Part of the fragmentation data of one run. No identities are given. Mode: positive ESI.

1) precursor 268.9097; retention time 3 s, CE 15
135.100,62; 136.066,51; 186.880,48; 190.879,36; 192.869,70; 207.928,40; 210.882,99; 212.879,100; 228.890,72; 229.021,33

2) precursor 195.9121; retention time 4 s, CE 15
120.951,43; 138.966,100; 149.905,29; 156.963,43

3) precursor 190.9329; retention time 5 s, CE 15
72.938,44; 107.049,33; 120.080,33; 132.905,100; 162.049,36; 166.930,64; 168.919,56

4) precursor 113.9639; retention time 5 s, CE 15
113.966,100

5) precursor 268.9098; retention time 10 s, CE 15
115.054,37; 132.905,59; 156.862,64; 166.933,82; 169.914,72; 173.880,36; 176.793,42; 209.874,35; 210.878,100; 212.881,67

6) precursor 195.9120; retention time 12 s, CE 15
96.959,53; 113.963,35; 118.919,89; 118.926,71; 120.954,100; 138.948,46; 151.918,35

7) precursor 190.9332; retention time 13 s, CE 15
107.961,71; 114.960,88; 132.905,100; 134.892,63; 142.964,78; 166.931,54; 174.881,73

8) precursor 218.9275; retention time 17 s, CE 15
60.959,32; 95.060,72; 128.063,43; 133.914,72; 143.858,28; 157.878,100; 180.959,38; 183.911,47; 192.872,38; 202.839,36

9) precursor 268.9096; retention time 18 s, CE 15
133.914,44; 156.869,81; 157.873,64; 168.938,52; 183.930,56; 210.879,100; 227.893,48; 228.888,71; 237.110,53; 246.929,47

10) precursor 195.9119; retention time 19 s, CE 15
89.940,53; 118.923,58; 118.943,47; 120.953,100; 136.084,64; 136.932,88; 138.953,35; 156.961,49; 156.966,36; 186.177,44

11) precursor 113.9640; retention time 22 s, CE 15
70.330,100; 72.938,89

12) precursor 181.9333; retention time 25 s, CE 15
97.968,100; 98.964,58; 112.752,89

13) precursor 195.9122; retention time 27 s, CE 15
72.938,77; 90.973,60; 117.935,81; 120.941,67; 133.909,60; 136.925,100; 140.873,88; 147.981,58; 155.860,84; 180.228,70

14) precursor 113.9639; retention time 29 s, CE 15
114.129,100

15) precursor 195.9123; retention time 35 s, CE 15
74.933,58; 100.952,44; 128.055,41; 138.922,49; 138.950,51; 156.079,49; 161.972,56; 169.939,100; 172.884,48; 183.077,93

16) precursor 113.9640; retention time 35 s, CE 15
76.885,70; 92.089,100

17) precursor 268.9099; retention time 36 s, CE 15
109.049,44; 129.067,51; 149.906,31; 182.869,46; 192.953,58; 194.920,44; 207.917,46; 210.876,71; 210.883,100; 210.899,33

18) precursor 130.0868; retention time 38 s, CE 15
96.082,58; 99.137,45; 101.932,45; 112.112,100

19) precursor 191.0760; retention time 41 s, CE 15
89.038,41; 119.023,32; 136.044,47; 191.077,100

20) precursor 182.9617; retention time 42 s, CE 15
157.089,100

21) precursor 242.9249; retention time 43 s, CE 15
62.041,100; 63.893,76; 71.933,61; 75.032,61; 89.884,60; 117.975,89; 186.911,62; 196.932,75; 210.052,89; 214.133,72

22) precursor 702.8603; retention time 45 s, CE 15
96.997,59; 164.929,100; 169.988,63; 191.042,74; 203.052,63; 248.014,62; 317.336,59; 372.022,94; 401.957,63; 599.259,58

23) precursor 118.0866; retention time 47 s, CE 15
54.418,15; 118.086,100

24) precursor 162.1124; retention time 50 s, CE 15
103.039,100; 146.285,29

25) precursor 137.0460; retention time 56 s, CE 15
93.028,76; 93.058,88; 94.043,88; 95.019,43; 98.964,74; 110.032,76; 110.037,64; 119.035,95; 119.088,42; 137.048,100

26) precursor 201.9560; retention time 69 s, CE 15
71.930,61; 89.939,100; 91.056,68; 112.956,50; 115.958,68; 127.967,74; 129.898,66; 141.042,68; 162.878,79; 195.913,87

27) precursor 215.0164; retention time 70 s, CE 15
76.086,24; 99.960,21; 100.992,57; 110.976,39; 118.924,20; 134.940,23; 136.931,100; 140.911,30; 151.926,38; 152.899,29

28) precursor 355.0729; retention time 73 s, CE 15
108.985,59; 130.052,51; 162.020,54; 191.007,94; 211.944,78; 218.974,60; 235.024,71; 251.832,51; 255.867,54; 278.077,100

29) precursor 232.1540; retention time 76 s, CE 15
84.930,19; 85.029,73; 86.036,27; 115.965,23; 124.037,51; 124.062,21; 132.906,100; 134.893,35; 168.927,20; 185.036,44

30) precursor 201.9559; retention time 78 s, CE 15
72.937,35; 101.978,64; 115.012,100; 122.910,73; 130.062,56; 144.869,64; 151.893,27; 164.902,29

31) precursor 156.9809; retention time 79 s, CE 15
101.131,79; 110.974,100; 113.961,74; 115.969,84

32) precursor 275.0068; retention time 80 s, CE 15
66.987,7; 110.976,100; 111.041,7; 114.039,7; 127.954,5; 138.971,24; 156.981,54; 196.861,6; 201.041,5; 247.178,5

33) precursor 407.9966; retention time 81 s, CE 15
81.951,100; 88.980,21; 99.960,66; 127.952,41; 127.957,49; 143.951,68; 145.967,49; 171.945,30; 189.955,55; 245.849,32

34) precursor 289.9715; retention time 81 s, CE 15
82.959,69; 110.976,100; 122.953,78; 128.868,64; 140.068,84; 151.924,67; 156.903,66; 156.982,59; 169.005,76; 180.922,57

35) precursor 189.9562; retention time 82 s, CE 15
107.049,32; 107.056,51; 132.904,36; 136.062,77; 141.899,43; 145.102,42; 150.907,60; 152.903,100; 152.914,32

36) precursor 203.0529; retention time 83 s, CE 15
72.972,60; 86.030,56; 91.054,67; 119.019,63; 132.947,67; 157.008,70; 176.899,100; 180.210,74; 199.910,98; 200.070,81

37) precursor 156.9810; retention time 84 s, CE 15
67.978,100; 74.937,37; 89.941,39; 110.975,100

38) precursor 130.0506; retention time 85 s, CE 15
58.230,100; 72.939,82; 89.939,50; 113.966,92

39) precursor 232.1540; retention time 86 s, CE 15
107.977,18; 113.941,56; 132.906,100; 133.901,20; 144.868,25; 149.904,26; 150.917,56; 154.066,18; 188.861,41; 215.976,23

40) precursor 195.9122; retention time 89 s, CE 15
70.960,85; 109.012,56; 115.951,71; 120.952,100; 136.113,46; 136.973,44; 158.971,50; 173.077,50; 179.062,50; 191.190,44

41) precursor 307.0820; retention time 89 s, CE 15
130.052,7; 207.878,6; 209.872,100; 210.871,6; 210.880,10; 211.870,7; 227.886,24; 231.043,6; 250.898,22; 268.909,11

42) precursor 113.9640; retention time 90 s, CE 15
103.244,100

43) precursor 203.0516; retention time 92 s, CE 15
72.958,53; 103.991,53; 107.018,53; 128.911,89; 140.960,57; 143.112,50; 181.836,100

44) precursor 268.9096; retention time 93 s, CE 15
114.002,24; 119.035,22; 136.059,45; 137.047,100; 148.923,15; 149.904,14; 150.917,26; 182.935,26; 210.880,37; 228.890,28

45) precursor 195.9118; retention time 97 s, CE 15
78.966,23; 96.962,28; 113.940,30; 118.918,49; 128.874,23; 136.930,100; 139.156,43; 140.037,33; 152.984,22; 156.971,28

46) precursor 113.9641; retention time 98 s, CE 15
114.127,100

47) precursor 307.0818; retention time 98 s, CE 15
85.040,5; 207.880,7; 209.873,100; 210.877,17; 210.882,7; 227.881,18; 227.887,8; 231.041,9; 248.905,6; 250.902,30

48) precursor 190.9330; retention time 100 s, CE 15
107.050,74; 114.962,64; 135.044,55; 136.929,83; 150.916,73; 152.905,100; 153.912,96; 166.009,38; 168.924,49; 182.226,60

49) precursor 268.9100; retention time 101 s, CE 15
119.036,13; 136.062,100; 137.064,12; 149.907,4; 208.841,4; 212.870,6; 216.968,4

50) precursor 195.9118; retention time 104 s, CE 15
113.938,53; 118.926,67; 119.130,100; 120.951,71; 123.041,51; 123.956,56; 133.914,87; 136.051,51; 138.961,61; 138.965,76

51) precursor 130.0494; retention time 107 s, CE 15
96.496,100

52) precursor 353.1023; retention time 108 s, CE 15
96.064,40; 108.138,36; 128.826,34; 177.068,48; 177.073,74; 178.077,46; 213.222,49; 288.927,47; 310.685,42; 353.101,100

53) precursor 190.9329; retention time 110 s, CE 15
108.909,46; 112.075,50; 120.113,59; 132.906,95; 133.903,92; 134.892,61; 134.910,62; 135.047,56; 160.997,51; 170.928,100

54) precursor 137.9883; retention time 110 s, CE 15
96.078,83; 98.960,76; 111.994,100; 114.050,80; 118.923,56; 119.037,56

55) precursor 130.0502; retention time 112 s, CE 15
77.038,85; 89.039,88; 90.047,60; 115.054,100; 117.052,95

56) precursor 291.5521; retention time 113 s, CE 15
84.959,43; 125.933,43; 144.866,58; 149.906,56; 167.917,100; 193.040,45; 205.971,45; 229.912,54; 233.835,47; 248.117,45

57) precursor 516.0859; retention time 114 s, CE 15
131.045,71; 174.037,86; 176.962,61; 189.011,67; 243.039,63; 299.761,63; 387.046,100; 405.731,90; 418.079,88; 449.009,73

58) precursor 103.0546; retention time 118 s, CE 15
67.162,59; 83.555,88; 95.663,58; 97.720,75; 103.057,100

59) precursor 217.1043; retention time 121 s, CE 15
95.050,24; 96.985,14; 111.005,18; 111.011,20; 113.990,20; 118.920,22; 127.982,19; 136.933,12; 217.102,100; 217.107,82

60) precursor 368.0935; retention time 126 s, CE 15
85.048,51; 135.070,80; 180.995,61; 186.030,58; 189.042,68; 261.114,100; 277.105,70; 283.224,51; 296.888,56; 340.129,65

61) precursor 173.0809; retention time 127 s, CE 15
103.056,100; 112.955,64; 115.052,32; 117.056,36; 118.065,51; 118.921,51; 121.078,45; 130.068,83; 143.073,51

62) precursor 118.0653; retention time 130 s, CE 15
103.052,40; 118.065,100

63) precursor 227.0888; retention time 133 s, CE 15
97.968,70; 123.027,28; 128.898,41; 130.911,37; 132.906,100; 147.912,42; 149.907,66; 149.911,40; 150.914,36; 225.092,29

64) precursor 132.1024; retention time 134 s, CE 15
76.934,30; 78.035,33; 110.051,100; 117.959,33; 119.076,41

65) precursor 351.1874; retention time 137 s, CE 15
145.989,21; 171.857,17; 183.979,15; 192.981,13; 241.951,15; 263.933,19; 291.067,18; 337.789,15; 348.695,16; 351.185,100

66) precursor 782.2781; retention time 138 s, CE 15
645.654,72; 664.659,57; 727.029,58; 737.747,45; 740.316,62; 742.430,47; 757.803,61; 778.584,47; 782.270,62; 782.285,100

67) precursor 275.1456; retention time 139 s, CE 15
117.070,49; 132.904,100; 149.904,42; 151.925,43; 163.077,53; 185.959,46; 194.087,38; 195.915,43; 201.048,56; 270.175,40

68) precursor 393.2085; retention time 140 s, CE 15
393.208,100

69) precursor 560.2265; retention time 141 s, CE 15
180.809,47; 189.089,69; 206.007,43; 482.531,100; 507.189,52; 510.216,72; 534.697,57; 540.214,39; 551.195,39; 558.726,57

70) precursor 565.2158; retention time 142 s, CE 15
56.050,45; 120.083,100; 129.063,46; 228.028,56; 281.049,57; 374.316,45; 471.671,53; 487.155,41; 500.164,47; 522.776,69

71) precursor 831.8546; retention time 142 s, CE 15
226.118,16; 688.304,15; 724.316,18; 793.265,54; 793.285,15; 793.765,27; 794.270,20; 822.856,21; 823.348,18; 831.853,100

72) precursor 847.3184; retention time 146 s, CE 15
466.185,24; 627.998,25; 794.322,29; 803.802,28; 816.784,37; 825.304,50; 825.811,100; 826.790,27; 840.333,30; 847.320,42

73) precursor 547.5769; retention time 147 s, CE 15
84.044,37; 171.075,41; 237.778,73; 238.991,70; 329.059,49; 340.053,49; 348.677,56; 426.753,65; 501.242,40; 514.100,100

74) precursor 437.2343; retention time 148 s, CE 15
437.234,100

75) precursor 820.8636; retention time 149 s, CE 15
294.179,26; 491.094,22; 505.224,33; 671.238,20; 762.828,19; 765.365,28; 773.322,31; 812.972,35; 820.859,97; 820.872,100

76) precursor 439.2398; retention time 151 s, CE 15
121.039,13; 209.015,11; 224.027,17; 255.884,20; 263.064,14; 265.002,15; 344.920,10; 358.035,10; 390.838,11; 439.244,100

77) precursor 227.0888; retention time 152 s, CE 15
68.952,33; 81.924,73; 139.871,60; 149.906,100; 164.208,33; 191.828,37; 198.844,46; 199.122,29; 199.216,28; 207.234,29

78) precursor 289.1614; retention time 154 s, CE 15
79.056,46; 157.901,29; 200.836,27; 201.079,34; 212.872,57; 226.895,27; 229.875,28; 250.847,32; 254.931,31; 289.158,100

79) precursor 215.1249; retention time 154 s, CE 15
67.916,80; 89.034,71; 107.954,91; 127.980,49; 151.990,100; 163.885,83; 175.097,66; 176.899,57; 202.075,77; 215.129,86

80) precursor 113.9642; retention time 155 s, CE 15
113.061,100

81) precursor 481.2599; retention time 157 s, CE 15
481.260,100

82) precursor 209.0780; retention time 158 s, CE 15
84.961,20; 112.033,22; 132.904,97; 149.907,100; 150.914,36; 152.903,26; 167.917,34; 167.957,33; 168.921,45; 170.993,19

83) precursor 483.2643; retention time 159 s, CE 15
121.031,9; 186.912,9; 268.851,8; 290.328,12; 317.772,11; 321.024,10; 333.097,8; 342.776,7; 360.782,7; 483.266,100

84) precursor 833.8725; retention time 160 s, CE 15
253.894,41; 346.127,49; 506.222,46; 569.096,71; 619.269,70; 684.283,41; 759.234,63; 793.266,100; 793.784,61; 824.858,45

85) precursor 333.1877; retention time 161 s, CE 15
188.001,4; 200.854,4; 231.824,4; 232.828,9; 250.831,5; 251.834,4; 271.844,4; 273.857,5; 292.865,4; 333.188,100

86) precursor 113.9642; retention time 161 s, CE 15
58.018,100; 72.939,79

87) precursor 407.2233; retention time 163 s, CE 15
192.895,100; 233.792,43; 236.916,64; 244.982,72; 247.848,64; 270.017,41; 277.837,80; 303.801,49; 331.799,62; 367.781,39

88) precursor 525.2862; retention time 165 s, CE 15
525.286,100

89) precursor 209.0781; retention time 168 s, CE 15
61.967,24; 92.951,19; 98.043,56; 117.962,41; 132.904,50; 149.908,100; 152.905,19; 156.042,16; 167.915,20; 177.082,22

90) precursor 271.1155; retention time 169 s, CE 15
72.936,61; 114.987,80; 131.988,82; 132.904,100; 139.991,61; 160.888,76; 180.918,70; 188.036,76; 242.909,84; 257.132,86

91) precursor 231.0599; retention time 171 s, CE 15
69.070,26; 132.904,100; 133.159,25; 144.867,27; 149.909,17; 168.926,49; 169.922,29; 209.873,26; 209.878,18; 222.025,18

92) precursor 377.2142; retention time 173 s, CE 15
147.194,3; 224.177,3; 234.868,3; 239.814,4; 246.226,3; 298.808,3; 304.930,3; 309.707,3; 324.403,3; 377.214,100

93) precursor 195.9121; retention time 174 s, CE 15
56.050,27; 87.992,30; 89.938,21; 113.963,100; 118.919,29; 127.053,21; 136.932,27; 138.953,39; 146.075,32; 154.908,50

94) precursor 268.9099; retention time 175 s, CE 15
127.980,93; 132.905,100; 140.917,65; 157.892,63; 160.882,65; 184.991,61; 204.103,85; 210.883,96; 216.946,70; 238.839,70

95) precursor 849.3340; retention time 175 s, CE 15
186.007,59; 251.100,64; 420.150,66; 680.328,70; 732.451,100; 783.253,59; 804.012,60; 808.225,51; 816.915,58; 818.116,56

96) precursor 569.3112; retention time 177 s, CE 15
569.311,100

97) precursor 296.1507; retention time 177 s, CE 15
117.962,43; 149.906,91; 158.930,50; 161.108,53; 171.857,100; 172.862,75; 190.852,78; 193.870,59; 201.122,43; 249.179,45

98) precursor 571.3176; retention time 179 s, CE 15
109.080,2; 209.025,1; 310.681,2; 311.195,1; 320.909,2; 437.066,3; 513.576,2; 559.768,1; 562.611,2; 571.317,100

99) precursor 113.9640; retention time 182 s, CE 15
92.262,100

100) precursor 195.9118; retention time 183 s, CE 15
72.936,100; 115.938,19; 115.965,25; 120.952,19; 121.013,37; 122.948,51; 126.901,19; 134.892,34; 138.963,20; 145.045,19

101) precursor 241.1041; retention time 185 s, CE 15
94.876,50; 115.020,100; 133.909,47; 150.916,47; 156.955,55; 157.887,65; 173.891,47; 175.008,67; 210.799,53; 237.226,57

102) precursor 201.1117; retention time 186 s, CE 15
69.069,26; 79.057,100; 90.948,27; 93.948,31; 102.946,46; 118.120,52; 141.081,78; 145.078,38; 176.028,28; 197.865,26

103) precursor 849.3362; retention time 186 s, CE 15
491.124,47; 609.847,55; 677.206,55; 686.454,49; 755.559,62; 786.597,49; 800.512,47; 809.722,51; 816.231,69; 841.357,100

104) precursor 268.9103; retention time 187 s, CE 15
96.939,37; 112.109,100; 133.119,38; 155.859,44; 174.000,43; 190.939,38; 199.928,37; 210.886,68; 212.868,37; 255.123,44

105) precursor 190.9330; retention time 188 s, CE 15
82.069,50; 107.047,58; 108.053,75; 130.078,51; 130.893,60; 161.822,51; 165.067,60; 167.925,67; 168.202,100; 170.969,75

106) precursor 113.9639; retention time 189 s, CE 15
72.938,100; 81.005,50; 103.874,54

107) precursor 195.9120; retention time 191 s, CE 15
96.963,75; 113.943,100; 120.952,38; 122.952,92; 124.966,37; 131.950,62; 138.966,51; 152.946,68; 156.042,68; 159.186,55

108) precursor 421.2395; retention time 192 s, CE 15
155.986,10; 205.093,5; 214.917,5; 254.311,5; 255.820,5; 274.799,5; 289.797,5; 307.867,7; 359.784,4; 421.236,100

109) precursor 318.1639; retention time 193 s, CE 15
60.023,61; 89.071,95; 106.041,62; 151.871,75; 183.039,88; 185.850,77; 209.132,68; 236.826,100; 282.880,63; 289.004,62

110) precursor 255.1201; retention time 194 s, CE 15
93.073,39; 97.955,100; 120.973,42; 137.872,48; 148.925,54; 162.017,42; 195.912,62; 195.991,45; 199.930,64; 230.070,53

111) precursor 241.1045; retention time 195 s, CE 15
82.065,50; 94.075,52; 131.946,58; 131.953,100; 156.991,67; 158.887,77; 174.862,50; 181.021,62; 181.937,71; 203.827,54

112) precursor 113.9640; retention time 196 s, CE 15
51.975,66; 57.043,60; 64.042,57; 69.889,60; 76.053,43; 93.891,65; 113.961,100

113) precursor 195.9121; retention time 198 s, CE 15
67.053,53; 72.939,72; 96.959,53; 106.993,61; 114.935,100; 115.023,42; 117.936,72; 138.950,77; 138.966,72; 143.862,42

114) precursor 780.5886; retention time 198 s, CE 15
414.688,22; 459.255,19; 490.806,19; 490.947,27; 680.738,27; 714.054,27; 768.049,23; 768.679,23; 776.978,18; 780.585,100

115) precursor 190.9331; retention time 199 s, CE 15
89.040,37; 107.049,58; 112.956,100; 113.966,34; 132.907,60; 135.138,46; 140.940,52; 148.988,33; 151.123,38

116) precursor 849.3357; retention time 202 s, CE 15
160.038,71; 203.814,57; 346.090,100; 536.238,59; 602.974,48; 633.144,46; 678.415,47; 751.435,53; 808.725,51; 849.348,46

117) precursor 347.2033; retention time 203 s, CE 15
115.058,27; 131.961,25; 217.968,25; 223.031,29; 224.890,32; 252.088,22; 254.987,25; 297.340,23; 314.072,34; 347.208,100

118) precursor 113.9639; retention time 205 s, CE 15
60.066,100; 75.047,55; 84.000,39; 85.933,53; 96.118,53; 97.113,53; 99.882,39; 106.003,97

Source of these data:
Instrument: Waters SYNAPT G2-S
